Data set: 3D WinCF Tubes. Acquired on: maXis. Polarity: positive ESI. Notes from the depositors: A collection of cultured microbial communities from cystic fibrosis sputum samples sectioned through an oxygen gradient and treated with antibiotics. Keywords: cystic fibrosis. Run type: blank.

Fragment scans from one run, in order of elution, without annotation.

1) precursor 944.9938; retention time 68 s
114.888 405
132.987 782
135.003 956
176.058 492
323.154 898
354.960 594
453.987 333
551.108 463
578.932 536
596.200 695
596.657 594
601.078 652
615.221 695
649.190 405
657.778 478
661.770 333
678.851 463
689.761 521
711.072 652
711.443 565
715.835 565
734.182 565
760.812 463
792.861 811
804.969 825
808.232 391
810.064 405
861.427 637
945.005 999

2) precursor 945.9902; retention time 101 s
132.985 146
596.754 74
599.179 55
610.266 83
624.798 96
680.686 98
716.755 81
744.701 87
767.163 116
780.873 74
786.738 55
789.076 135
800.599 72
816.799 68
822.405 85
845.920 61
857.994 90
861.369 105
942.619 70
943.559 52
943.993 999
944.090 66
944.212 92
944.481 101
945.986 46

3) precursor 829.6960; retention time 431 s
97.098 122
124.998 122
141.030 113
169.035 126
184.072 999
185.076 107
199.995 146
215.035 96
222.108 115
252.280 120
264.269 231
265.267 85
314.060 141
314.779 113
384.906 98
385.378 159
398.970 111
426.858 87
438.901 91
469.832 87
493.317 118
569.828 115
583.893 113
584.657 98
605.551 104
615.487 124
627.529 124
631.200 96
645.584 115
649.646 89
665.063 118
687.711 104
724.482 100
747.047 94
765.683 107
771.497 91

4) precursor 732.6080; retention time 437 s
93.067 94
124.996 99
158.064 72
184.073 999
185.079 77
195.000 86
208.104 70
275.197 77
286.211 65
288.944 72
301.202 85
311.259 65
313.264 121
331.135 77
337.291 67
340.292 90
355.189 76
380.054 86
391.277 65
421.086 94
425.409 90
430.921 85
440.819 81
449.964 74
461.126 110
493.118 76
496.031 94
501.305 86
506.351 74
547.468 70
563.510 95
589.502 175
590.525 99
603.234 72
669.016 94
701.863 103

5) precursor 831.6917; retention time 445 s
124.998 189
126.863 95
127.062 134
146.977 123
176.066 117
180.870 110
184.073 999
185.077 117
186.072 89
204.080 137
248.260 113
264.264 173
283.009 121
287.002 91
292.789 91
324.005 108
339.288 123
406.911 115
413.267 95
453.924 113
521.492 113
551.512 91
572.350 111
579.070 110
631.627 98
633.964 108
646.165 102
650.647 102
671.599 91
690.654 165
703.085 106
713.045 110
740.871 111
770.851 89
829.672 93
831.686 106

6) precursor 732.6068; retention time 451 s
124.997 126
149.144 61
177.118 78
184.073 999
185.076 158
200.893 59
265.258 99
267.265 57
294.025 72
307.368 106
328.969 68
333.945 68
337.007 55
339.280 61
349.867 65
352.004 64
392.284 67
394.046 55
397.019 94
410.995 64
425.951 65
439.893 74
451.365 57
469.953 65
496.319 80
518.148 78
518.935 75
545.490 71
549.490 80
572.260 117
589.526 62
590.556 83
592.556 55
616.425 70
625.534 65
634.200 75

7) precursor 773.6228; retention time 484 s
109.099 49
121.098 58
127.118 51
147.114 106
151.031 58
163.148 63
176.066 64
184.073 999
195.006 76
224.878 48
240.276 74
248.242 61
252.273 100
258.873 56
264.266 214
265.271 73
328.317 50
345.198 58
353.270 50
361.178 55
470.389 54
472.175 55
495.394 52
530.020 59
570.478 61
576.567 83
577.573 58
592.567 128
601.519 50
605.542 54
633.615 50
676.634 59
694.678 50
714.496 53
754.624 54
771.502 52

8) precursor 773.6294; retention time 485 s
75.030 95
104.104 75
141.165 75
146.979 75
159.121 75
184.072 999
184.813 110
185.078 274
185.130 107
186.088 82
189.970 81
195.002 107
231.024 74
263.232 79
264.269 163
265.261 99
276.036 97
283.323 92
323.057 79
328.320 76
338.278 104
342.303 74
363.289 88
504.341 92
574.545 163
575.562 75
592.564 215
593.636 75
603.540 111
614.615 95
629.543 102
630.564 88
631.559 120
637.563 78
754.608 94
770.608 75

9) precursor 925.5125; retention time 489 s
108.040 41
124.082 37
126.052 38
146.979 46
155.005 50
184.073 46
204.106 42
211.054 37
330.980 35
337.273 131
338.278 47
339.289 56
380.934 37
412.253 41
464.659 59
467.796 35
509.976 49
513.232 35
696.050 37
725.550 59
733.816 38
753.853 35
767.531 64
773.657 46
782.541 36
783.558 44
785.752 48
808.584 45
809.566 43
810.596 36
812.533 42
814.909 37
918.112 42
922.010 999
923.019 383
924.005 62

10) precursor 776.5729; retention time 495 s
95.087 51
125.000 78
146.982 84
168.064 54
171.121 56
184.072 999
185.076 137
211.109 51
245.228 61
248.881 53
264.270 138
265.271 53
293.279 60
313.285 58
327.291 63
339.298 51
346.306 56
350.931 53
361.270 58
361.295 82
386.299 51
479.355 55
528.460 52
556.121 70
574.550 75
575.555 59
597.484 57
598.488 52
603.532 63
605.556 58
615.600 56
625.504 53
639.572 60
640.362 62
657.512 54
774.604 105

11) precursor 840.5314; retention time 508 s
86.093 129
124.998 100
135.026 114
168.180 109
184.072 999
185.089 107
185.165 114
235.005 125
265.199 116
277.219 113
282.270 97
305.979 95
318.163 100
337.281 111
366.140 97
411.931 89
418.061 98
441.474 98
521.515 116
534.253 93
576.502 245
577.523 205
578.519 180
579.538 104
580.546 220
600.562 93
723.503 132
725.539 111
780.544 143
780.567 114
780.590 170
781.537 93
782.558 166
803.019 91
809.630 95
837.679 98

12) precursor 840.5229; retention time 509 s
109.099 111
144.068 105
146.984 132
168.062 132
184.073 999
185.074 130
204.093 105
207.013 140
239.232 103
249.169 113
264.270 293
289.249 134
313.285 107
315.866 107
365.304 138
367.149 111
562.190 105
576.501 189
577.514 180
580.538 115
654.610 216
655.632 136
696.659 117
701.652 105
721.471 111
724.503 115
726.564 115
757.553 109
779.592 109
780.559 138
781.548 111
782.561 186
782.660 147
783.584 191
806.577 115
832.555 117

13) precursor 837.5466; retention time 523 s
117.067 119
129.103 144
169.084 113
184.071 999
184.102 152
185.078 152
186.077 275
205.087 94
219.164 136
264.022 90
278.999 108
283.028 147
284.032 96
295.107 90
316.191 101
339.302 105
464.119 103
479.324 119
503.787 89
559.370 103
575.498 223
577.518 352
578.519 197
579.533 152
587.274 94
598.552 90
650.523 135
723.479 92
769.461 126
774.603 103
778.596 129
780.568 216
782.559 158
784.593 90
834.592 126
835.641 120

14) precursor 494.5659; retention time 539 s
147.114 83
170.106 90
176.066 85
181.095 40
184.074 175
237.977 94
249.082 59
257.876 53
258.272 67
268.300 122
270.280 99
270.312 107
298.291 70
324.037 83
331.193 101
368.380 64
395.342 67
399.785 53
426.238 54
439.288 66
457.356 112
473.204 70
488.029 53
492.330 26
492.761 59
494.564 999

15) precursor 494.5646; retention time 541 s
119.982 61
122.982 90
175.100 53
180.058 95
195.017 82
234.086 41
242.252 92
248.201 70
249.929 44
259.206 46
267.191 68
270.283 58
270.311 133
298.968 85
318.188 63
326.367 95
365.159 88
372.247 82
378.390 105
395.211 95
395.701 63
400.099 99
418.220 53
442.314 58
474.268 73
484.294 56
492.540 95
494.564 999

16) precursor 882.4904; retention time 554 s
125.000 173
144.149 148
146.984 194
184.074 999
204.098 200
207.995 251
263.025 191
267.265 206
283.020 379
284.007 173
305.981 623
317.094 197
322.015 176
341.268 157
341.303 176
345.275 185
547.535 157
578.621 185
590.318 166
604.546 430
605.545 227
623.512 191
625.509 173
627.524 218
628.506 160
682.481 191
682.576 176
683.469 157
697.641 281
714.517 154
753.581 170
797.424 185
810.592 170
819.740 151
825.589 151
882.499 236

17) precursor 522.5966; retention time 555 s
85.098 107
97.061 111
106.066 119
155.008 76
211.080 125
228.085 88
242.283 82
261.178 80
270.312 103
296.245 94
316.050 48
381.324 111
396.184 82
404.213 68
426.414 46
467.848 56
507.538 78
520.590 113
520.671 54
522.597 999

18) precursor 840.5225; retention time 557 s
127.033 118
146.979 113
168.033 97
173.025 87
184.073 999
184.141 102
207.007 77
261.232 81
265.277 81
268.010 97
286.944 95
289.161 102
306.976 150
307.974 79
310.123 82
347.294 98
482.267 86
559.492 90
577.516 110
578.532 90
579.520 157
579.548 268
579.644 102
594.522 82
599.507 86
628.545 77
656.595 82
722.487 79
723.482 89
724.471 87
758.598 92
778.615 81
782.560 255
783.522 124
822.456 87
837.569 84

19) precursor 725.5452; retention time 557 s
95.085 81
112.053 111
124.994 85
140.132 100
146.981 146
159.138 85
177.162 78
179.182 104
184.073 999
185.076 149
186.081 139
187.083 82
266.281 94
289.283 88
291.189 91
294.311 75
314.895 75
338.307 94
339.291 120
343.268 73
362.278 125
466.319 94
521.442 76
536.483 75
542.486 78
545.383 75
588.537 76
597.337 75
603.513 88
666.476 92
668.493 86
669.443 145
683.557 98
685.433 82
686.439 111
725.555 127

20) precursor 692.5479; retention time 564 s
86.091 81
95.083 96
109.099 101
115.084 110
125.007 64
143.084 86
164.002 91
184.003 72
184.072 999
184.994 51
185.075 93
234.929 45
264.271 65
280.256 77
308.291 86
310.295 49
313.285 107
324.259 97
328.316 73
340.368 53
387.135 81
506.355 88
521.523 96
541.351 56
548.506 73
549.484 56
550.524 64
551.508 188
552.502 110
576.499 89
578.749 51
605.580 89
652.562 59
689.369 61
689.649 48
690.800 75

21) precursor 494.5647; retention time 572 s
88.071 45
101.072 73
102.095 73
104.108 47
141.165 62
184.076 65
199.004 42
201.079 39
210.102 44
221.990 49
231.033 40
233.099 42
242.209 39
242.296 85
242.853 50
243.290 54
256.286 53
258.288 42
268.298 44
269.297 47
270.280 36
270.316 60
278.286 43
300.965 36
313.807 47
325.259 55
334.254 40
414.209 53
436.165 37
439.847 40
459.817 58
464.963 57
492.271 40
492.333 36
492.567 51
494.565 999

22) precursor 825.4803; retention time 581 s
86.114 94
148.989 70
166.058 69
166.106 66
167.979 62
184.072 999
206.053 85
228.145 90
245.141 78
261.040 68
264.269 107
265.277 64
303.977 141
305.978 571
306.042 63
306.982 151
366.380 66
438.347 64
540.466 63
551.500 78
569.382 68
573.545 84
577.512 66
630.626 145
640.487 86
640.588 65
646.491 63
648.547 82
648.633 101
753.591 82
756.550 92
766.489 64
768.590 68
783.547 63
823.888 66
825.482 170

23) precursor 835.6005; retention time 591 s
95.085 39
146.982 99
184.073 999
185.077 129
186.075 42
208.004 48
262.052 42
268.000 64
283.993 41
287.251 39
361.280 50
374.417 49
383.273 47
438.913 56
508.254 54
524.310 78
547.287 42
551.490 43
576.199 60
578.563 47
629.542 42
649.533 60
671.640 50
691.662 64
695.636 42
773.552 45
774.542 51
775.493 55
776.566 41
777.604 48
783.619 47
791.585 42
797.008 47
817.674 51
831.740 51
833.693 47

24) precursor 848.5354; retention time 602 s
86.094 168
118.093 127
146.981 158
158.963 111
175.126 119
184.072 999
185.081 121
268.000 105
277.216 109
284.012 103
287.136 101
315.947 115
430.706 117
441.249 111
495.288 125
551.495 115
575.508 111
598.487 209
615.591 121
661.610 209
663.628 127
666.466 185
667.469 119
721.483 363
723.468 142
723.521 113
724.530 127
728.575 117
758.576 113
780.553 379
781.557 209
782.567 336
783.576 160
792.620 111
807.992 166
845.681 105

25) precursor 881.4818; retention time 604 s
146.986 205
177.986 198
184.073 406
268.000 130
283.026 133
290.287 135
291.223 148
303.967 172
304.818 143
305.979 999
306.019 125
306.981 258
307.974 143
342.300 135
496.186 127
504.394 138
520.122 154
525.162 143
544.172 146
577.527 146
600.494 135
601.544 166
603.543 138
604.526 127
625.564 138
626.242 138
723.524 138
725.576 172
757.553 135
758.549 159
817.391 140
820.451 133
842.484 130
877.635 135
881.478 250
881.487 193

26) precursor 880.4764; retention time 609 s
104.108 213
121.060 140
146.977 115
184.071 243
208.007 165
243.904 123
249.954 185
263.237 163
268.000 110
269.000 125
283.021 158
283.992 163
285.992 143
299.146 145
305.979 999
306.982 360
423.366 148
485.135 140
588.498 118
603.247 118
604.558 118
605.557 173
695.584 140
709.816 130
733.358 110
758.576 160
773.104 118
779.551 115
782.390 130
796.543 113
810.528 113
812.505 110
812.646 110
820.627 115
876.563 123
880.476 643

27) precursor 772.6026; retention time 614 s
95.082 71
101.072 62
109.109 68
120.963 140
122.102 64
137.125 65
137.850 76
143.084 66
146.982 84
164.007 80
184.073 999
194.999 131
195.092 63
196.001 64
198.085 80
233.187 66
248.213 77
264.268 62
341.307 63
410.238 75
563.549 63
589.512 91
598.484 64
606.549 68
627.531 185
628.530 95
629.557 105
631.569 126
668.492 68
709.457 67
722.479 105
723.498 71
758.561 105
759.577 72
768.572 77
769.591 67

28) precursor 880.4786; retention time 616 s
60.996 166
94.990 130
158.014 178
167.102 151
184.076 172
193.985 175
216.167 154
231.184 184
260.176 154
268.003 285
272.976 154
281.045 169
281.979 178
283.991 160
288.968 145
305.937 255
305.982 999
306.983 293
461.459 166
502.325 157
506.222 142
506.365 145
524.156 190
527.145 166
592.808 169
604.544 166
667.464 136
698.265 148
725.546 139
726.565 175
808.604 219
810.599 228
814.524 154
837.662 157
865.528 139
880.481 465

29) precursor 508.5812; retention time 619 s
102.087 116
111.076 116
133.095 107
162.050 77
167.009 102
168.075 95
170.065 100
176.061 95
222.980 67
237.122 63
240.264 70
254.279 91
256.263 63
256.301 72
258.282 74
268.303 109
269.199 72
270.306 83
282.315 100
286.316 65
322.343 72
324.356 77
324.893 100
329.073 118
334.806 74
359.789 113
371.166 90
423.206 79
465.499 109
466.405 90
492.549 114
493.541 70
501.421 91
505.510 165
506.588 72
508.580 999

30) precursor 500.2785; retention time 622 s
118.106 177
125.131 314
134.998 274
184.891 253
194.792 238
197.138 304
198.233 289
218.920 162
244.267 330
288.131 330
303.113 117
308.142 203
311.122 243
337.182 238
337.299 137
338.077 167
365.075 172
369.346 213
389.435 264
453.403 162
461.399 198
477.281 304
480.465 162
484.495 289
495.996 193
496.572 167
497.558 674
498.261 147
498.491 223
498.540 157
498.580 172
500.280 999
